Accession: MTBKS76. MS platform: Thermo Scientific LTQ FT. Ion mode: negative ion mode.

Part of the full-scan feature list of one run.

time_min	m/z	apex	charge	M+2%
49.34	550.987	3.3e3	-	-
49.34	151.004	3.3e3	-	-
49.34	1050.298	3.3e3	-	-
49.34	309.035	3.2e3	-	-
49.34	521.029	3.1e3	-	-
49.34	227.071	2.9e3	-	-
49.34	416.992	2.8e3	-	-
49.34	862.125	2.5e3	-	-
49.34	334.999	2.4e3	-	-
49.34	625.053	2.2e3	-	-
49.34	767.093	2.2e3	-	-
49.37	688.159	1.3e4	1	-
49.37	378.989	8.3e3	-	-
49.37	931.464	6.1e3	1	-
49.37	732.982	5.0e3	1	-
49.37	368.960	4.6e3	-	-
49.37	620.989	4.6e3	-	-
49.37	375.025	4.6e3	-	-
49.37	350.988	4.3e3	-	-
49.37	352.985	4.0e3	-	-
49.37	554.951	3.6e3	-	-
49.37	607.050	3.2e3	-	-
49.37	461.989	3.1e3	-	-
49.37	840.141	2.8e3	-	-
49.37	574.983	2.7e3	-	-
49.37	845.482	2.4e3	-	-
49.37	582.997	1.9e3	-	-
49.37	626.183	1.9e3	-	-
49.40	581.001	3.8e3	-	-
49.40	1102.393	3.2e3	-	-
49.40	735.981	2.8e3	-	-
49.40	355.014	2.6e3	-	-
49.40	271.055	2.0e3	-	-
49.46	878.337	2.2e3	-	-
49.53	866.304	2.1e3	-	-
49.53	1052.296	1.8e3	-	-
49.60	349.106	6.2e3	-	-
49.60	665.340	2.6e3	-	-
49.68	162.954	4.8e3	-	-
49.72	592.052	4.7e3	-	-
49.72	891.389	1.8e3	-	-
49.88	174.956	1.8e3	-	-
49.92	207.060	5.0e3	-	-
50.08	469.245	4.1e3	-	-
50.08	1137.664	2.3e3	-	-
50.24	863.394	2.1e3	1	-
50.47	620.172	5.0e3	1	-
50.47	385.055	4.1e3	1	-
50.47	317.067	4.0e3	-	-
50.47	559.019	2.5e3	-	-
50.51	491.031	7.9e3	1	62
50.51	339.049	7.7e3	1	-
50.51	543.131	4.0e3	1	-
50.51	599.272	2.6e3	1	-
50.51	478.061	2.5e3	-	-
50.51	885.460	2.2e3	1	-
50.58	242.944	2.1e3	-	-
50.58	571.073	1.8e3	-	-
50.62	448.117	2.2e3	-	-
50.93	753.394	1.8e3	-	-
51.09	242.176	1.1e4	1	-
51.13	310.164	2.7e3	-	-
51.29	417.094	2.6e3	-	-
51.34	530.899	3.0e3	-	-
51.38	207.060	5.5e3	-	-
51.38	1322.658	2.1e3	-	-
51.50	444.091	1.9e3	-	-
51.94	898.412	3.4e3	1	-
52.03	681.298	2.0e3	-	-
52.11	160.957	8.4e3	-	-
52.11	225.062	1.9e3	-	-
52.19	1214.683	4.0e3	-	-
52.35	315.088	2.0e3	-	-
52.52	898.411	3.1e3	1	-
52.60	418.905	2.0e3	-	-
52.80	380.129	5.2e3	-	-
52.80	573.293	4.5e3	-	-
52.93	1215.686	1.9e3	-	-
52.96	555.246	5.6e3	1	-
53.01	160.957	8.4e3	-	-
53.04	768.384	2.3e3	1	-
53.54	590.056	6.8e3	-	-
53.78	591.059	1.9e3	-	-
53.82	160.957	9.7e3	-	-
54.17	710.264	2.1e3	-	-
54.21	727.384	1.0e4	-	-
54.37	767.409	2.1e3	-	-
54.46	914.472	2.2e3	1	-
54.57	1106.544	6.1e3	1	-
54.66	669.246	4.0e3	1	-
54.66	623.241	3.4e3	-	-
54.74	658.043	2.0e3	-	-
54.78	913.469	4.3e3	-	-
54.78	350.917	4.1e3	-	-
54.82	549.259	3.0e3	-	-
55.03	623.241	3.5e3	1	-
55.15	714.510	2.2e3	-	-
55.27	330.980	7.0e3	-	-
55.27	565.335	4.4e3	1	-
55.27	394.976	4.1e3	-	-
55.31	1099.686	4.8e3	-	-
55.31	282.900	1.8e3	-	-
55.35	632.320	2.3e3	-	-
55.39	207.060	5.2e3	-	-
55.47	564.332	1.3e4	-	-
55.59	464.908	5.2e3	-	-
55.63	678.400	2.1e3	1	-
55.80	738.297	1.9e3	-	-
55.92	499.256	8.7e3	1	-
55.92	673.221	1.9e3	-	-
56.00	160.957	8.1e3	-	-
56.29	738.510	3.8e3	-	-
56.29	551.256	2.1e3	-	-
56.33	620.427	3.5e3	-	-
56.33	221.963	2.3e3	-	-
56.42	375.294	3.6e3	-	-
56.42	1320.660	2.7e3	1	-
56.46	619.423	8.7e3	-	-
56.50	826.563	4.2e3	-	-
56.57	304.113	3.4e3	-	-
56.63	835.358	4.3e3	-	-
56.65	484.078	4.0e3	-	-
56.68	1098.398	1.1e4	-	-
56.68	366.963	5.2e3	-	-
56.68	834.364	3.9e3	-	-
56.70	841.489	9.1e3	-	-
56.70	648.202	7.9e3	-	-
56.70	219.966	5.6e3	-	-
56.70	535.105	5.4e3	-	-
56.72	224.048	1.1e4	-	-
56.72	412.997	8.8e3	-	-
56.72	267.076	5.9e3	-	-
56.72	267.047	3.6e3	-	-
56.75	331.004	1.8e4	-	-
56.75	348.990	1.1e4	-	-
56.75	364.965	9.0e3	-	-
56.75	684.164	8.3e3	-	-
56.75	639.105	5.9e3	-	-
56.75	333.002	5.9e3	-	-
56.75	420.991	4.9e3	-	-
56.77	1097.398	1.7e4	-	-
56.77	902.131	1.1e4	-	-
56.77	195.045	1.1e4	-	-
56.77	833.362	8.9e3	-	-
56.80	823.097	1.6e4	1	81
56.80	251.035	1.5e4	-	-
56.80	759.103	1.4e4	1	-
56.80	1124.200	1.0e4	-	-
56.80	680.063	9.4e3	-	-
56.80	346.992	9.0e3	-	-
56.80	642.059	8.3e3	-	-
56.80	550.955	8.2e3	-	-
56.80	617.064	7.8e3	-	-
56.80	635.065	7.5e3	-	-
56.80	548.957	5.6e3	-	-
56.80	397.024	5.5e3	-	-
56.80	842.494	4.6e3	-	-
56.80	267.056	3.6e3	-	-
56.80	267.082	3.3e3	-	-
56.82	381.059	1.4e4	-	-
56.82	374.993	1.3e4	-	-
56.82	555.023	1.0e4	-	-
56.82	403.041	9.1e3	-	-
56.82	511.015	7.8e3	-	-
56.82	839.189	6.7e3	-	-
56.82	376.992	4.2e3	-	-
56.84	376.176	1.5e4	-	-
56.84	509.018	1.1e4	-	-
56.84	267.079	2.6e3	-	-
56.87	222.956	4.9e3	-	-
56.92	618.185	2.3e3	-	-
57.04	564.332	5.8e3	1	-
57.07	278.918	2.1e3	-	-
57.07	422.925	2.1e3	-	-
57.11	440.929	5.5e3	-	-
57.11	478.061	2.4e3	-	-
57.19	1147.701	1.5e4	-	-
57.19	1137.666	1.9e3	-	-
57.19	901.351	1.8e3	-	-
57.23	264.968	4.7e3	-	-
57.23	442.926	2.7e3	-	-
57.27	701.341	5.7e3	1	-
57.35	160.957	8.5e3	-	-
57.35	697.215	3.8e3	-	-
57.35	356.935	3.8e3	-	-
57.38	266.965	3.3e3	-	-
57.46	416.908	2.3e3	-	-
57.50	438.932	4.1e3	-	-
57.50	276.921	2.1e3	-	-
57.58	1148.703	4.3e3	-	-
57.66	447.135	7.2e3	1	-
57.66	380.129	5.3e3	-	-
57.75	162.954	5.9e3	-	-
57.75	349.106	5.4e3	-	-
57.88	1135.665	3.6e3	-	-
58.12	1214.686	4.0e3	-	-
58.24	867.299	1.9e3	1	-
58.28	639.288	2.5e3	-	-
58.48	160.957	9.0e3	-	-
58.48	570.070	5.7e3	-	-
